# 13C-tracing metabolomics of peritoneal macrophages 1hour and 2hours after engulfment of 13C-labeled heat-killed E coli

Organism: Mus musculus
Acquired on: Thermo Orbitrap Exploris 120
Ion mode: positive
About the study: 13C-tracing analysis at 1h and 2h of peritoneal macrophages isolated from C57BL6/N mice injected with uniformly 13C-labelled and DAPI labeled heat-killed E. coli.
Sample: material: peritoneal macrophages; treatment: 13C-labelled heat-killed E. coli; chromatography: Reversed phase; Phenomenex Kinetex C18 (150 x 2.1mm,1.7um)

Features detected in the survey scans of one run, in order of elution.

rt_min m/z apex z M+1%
1.72 202.078 4.9e5 1 15
1.72 518.026 4.6e5 - -
1.72 676.698 4.1e5 3 106
1.72 599.391 4.1e5 1 32
1.72 154.990 3.7e5 - -
1.72 141.959 3.5e5 - -
1.72 217.155 3.5e5 - -
1.72 403.232 3.1e5 1 18
1.72 186.956 3.0e5 - -
1.72 283.175 3.0e5 - -
1.72 223.988 2.5e5 - -
1.72 561.624 2.1e5 - -
1.72 539.790 1.7e5 2 101
1.72 271.845 1.6e5 3 52
1.72 540.040 1.5e5 - -
1.72 176.972 1.5e5 - -
1.72 305.157 1.4e5 - -
1.72 195.993 1.4e5 - -
1.72 130.159 1.4e5 - -
1.72 158.003 1.3e5 - -
1.72 171.993 1.2e5 - -
1.72 159.969 1.2e5 - -
1.72 118.086 1.0e5 - -
1.72 200.972 1.0e5 - -
1.72 141.114 1.0e5 - -
1.72 314.181 1.0e5 - -
1.72 279.093 9.7e4 - -
1.72 115.964 9.5e4 - -
1.72 131.974 9.3e4 - -
1.72 485.262 8.4e4 - -
1.72 203.085 8.3e4 - -
1.72 316.212 7.9e4 - -
1.72 172.956 7.9e4 - -
1.72 100.076 7.2e4 - -
1.72 119.086 7.1e4 - -
1.72 728.372 7.0e4 - -
1.72 125.986 6.9e4 - -
1.72 172.977 6.4e4 - -
1.72 130.967 6.3e4 - -
1.72 425.215 6.2e4 - -
1.72 283.263 6.2e4 - -
1.72 176.143 6.1e4 - -
1.72 154.967 5.5e4 - -
1.73 263.143 9.4e5 - -
1.73 295.165 6.3e5 1 21
1.73 265.155 5.6e5 - -
1.73 329.150 2.1e5 - -
1.73 744.982 1.5e5 - -
1.73 541.950 1.2e5 - -
1.73 748.379 1.1e5 - -
1.73 546.956 1.0e5 - -
1.73 278.186 9.2e4 - -
1.73 302.207 8.5e4 - -
1.73 621.153 7.3e4 - -
1.73 328.534 6.5e4 - -
1.73 748.545 6.0e4 - -
1.73 754.041 5.4e4 - -
1.73 112.018 5.8e5 - -
1.73 344.228 3.6e5 - -
1.73 342.875 1.3e5 3 91
1.73 635.314 9.6e4 - -
1.73 622.331 7.0e4 3 93
1.73 322.212 6.8e4 - -
1.74 332.872 6.0e5 3 52
1.74 350.207 5.3e5 - -
1.74 372.220 2.3e5 2 40
1.74 498.804 6.6e4 - -
1.74 635.064 6.6e4 - -
1.74 665.818 6.1e4 - -
1.74 692.021 5.7e4 - -
1.74 848.818 3.6e5 - -
1.74 848.618 2.6e5 - -
1.74 849.019 2.5e5 - -
1.74 849.219 1.7e5 - -
1.74 292.201 9.6e4 - -
1.74 846.418 9.1e4 - -
1.75 809.400 6.6e5 - -
1.75 808.598 6.4e5 1 61
1.75 834.611 3.4e5 - -
1.75 834.410 3.2e5 - -
1.75 834.811 2.9e5 - -
1.75 835.011 2.1e5 - -
1.75 846.016 1.3e5 - -
1.75 834.211 1.2e5 1 78
1.75 848.417 1.2e5 - -
1.75 849.419 1.1e5 - -
1.75 693.368 9.3e4 2 61
1.75 845.817 9.2e4 - -
1.75 846.218 7.6e4 - -
1.75 89.889 7.0e4 - -
1.75 544.537 6.6e4 - -
1.75 812.002 6.6e4 - -
1.75 820.011 2.6e5 - -
1.75 700.375 7.1e4 2 81
1.75 820.211 2.8e5 - -
1.75 820.412 1.9e5 - -
1.75 820.612 1.7e5 - -
1.75 420.727 1.3e5 - -
1.75 819.810 1.1e5 1 71
1.76 882.893 2.7e5 2 93
1.76 520.333 1.6e5 - -
1.76 713.423 1.3e5 1 58
1.76 559.345 1.2e5 - -
1.76 953.931 1.2e5 2 142
1.76 476.307 1.0e5 - -
1.77 245.186 8.9e5 - -
1.77 870.446 3.2e5 - -
1.77 870.194 2.9e5 2 87
1.77 659.845 2.1e5 - -
1.77 866.691 2.1e5 2 61
1.77 889.901 1.9e5 2 74
1.77 779.896 1.6e5 - -
1.77 660.597 1.5e5 - -
1.77 711.112 1.5e5 - -
1.77 342.239 1.3e5 - -
1.77 867.444 1.2e5 - -
1.77 564.359 9.9e4 - -
1.77 810.418 9.9e4 - -
1.77 660.096 4.5e5 - -
1.77 313.155 3.9e5 - -
1.77 710.611 3.5e5 - -
1.77 710.359 3.1e5 2 81
1.77 318.181 3.0e5 - -
1.77 660.347 3.0e5 - -
1.77 866.942 2.8e5 - -
1.77 847.843 2.2e5 - -
1.77 663.600 2.1e5 2 48
1.77 779.645 1.7e5 - -
1.77 758.139 1.6e5 - -
1.77 737.369 1.5e5 3 124
1.77 738.057 1.4e5 3 93
1.78 171.138 1.0e6 1 10
1.78 158.961 6.7e5 - -
1.78 189.149 5.9e5 - -
1.78 176.143 3.7e5 - -
1.78 459.257 3.6e5 - -
1.78 201.008 2.2e5 - -
1.78 869.944 1.8e5 - -
1.78 215.125 1.7e5 - -
1.78 253.141 1.7e5 - -
1.78 848.011 1.7e5 - -
1.78 213.148 1.7e5 - -
1.78 125.986 1.6e5 - -
1.78 910.782 1.6e5 - -
1.78 663.349 1.6e5 - -
1.78 352.166 1.3e5 - -
1.78 241.204 1.3e5 - -
1.78 835.073 1.1e5 - -
1.78 172.977 9.2e4 - -
1.78 634.834 8.3e4 - -
1.78 128.951 7.9e4 - -
1.78 119.536 6.4e4 - -
1.78 211.130 4.6e5 - -
1.78 260.186 3.7e5 - -
1.78 180.065 3.0e5 - -
1.78 186.956 2.3e5 - -
1.78 239.175 2.2e5 - -
1.78 743.062 1.7e5 - -
1.78 782.857 1.6e5 - -
1.78 171.993 1.3e5 - -
1.78 805.095 1.2e5 - -
1.78 726.866 1.2e5 - -
1.78 170.118 1.1e5 - -
1.78 782.627 1.1e5 - -
1.78 83.536 7.5e4 - -
1.78 437.275 7.5e4 - -
1.79 403.233 4.9e5 1 19
1.79 113.096 2.9e5 - -
1.79 158.003 1.8e5 - -
1.79 307.115 1.3e5 - -
1.79 329.159 9.0e4 - -
1.79 259.202 5.0e5 - -
1.79 171.099 4.2e5 - -
1.79 99.014 4.2e5 - -
1.79 355.064 2.3e5 - -
1.79 199.988 1.8e5 - -
1.79 102.536 1.5e5 - -
1.79 343.212 1.4e5 - -
1.79 176.972 1.2e5 - -
1.79 203.085 1.3e5 - -
1.79 100.011 1.2e5 - -
1.79 169.977 1.0e5 - -
1.79 782.935 9.9e4 - -
1.79 774.349 9.6e4 - -
1.79 155.992 7.4e4 - -
1.80 293.186 1.9e5 - -
1.80 255.157 1.8e5 - -
1.80 304.154 1.7e5 - -
1.80 112.519 1.3e5 - -
1.80 116.524 1.2e5 - -
1.80 85.084 8.1e4 - -
1.80 204.105 8.9e5 - -
1.80 97.515 4.9e5 - -
1.80 118.086 2.3e5 - -
1.80 141.114 2.2e5 - -
1.80 345.227 1.7e5 - -
1.80 200.972 1.4e5 - -
1.80 214.141 1.2e5 - -
1.80 691.912 1.2e5 - -
1.80 181.996 1.2e5 - -
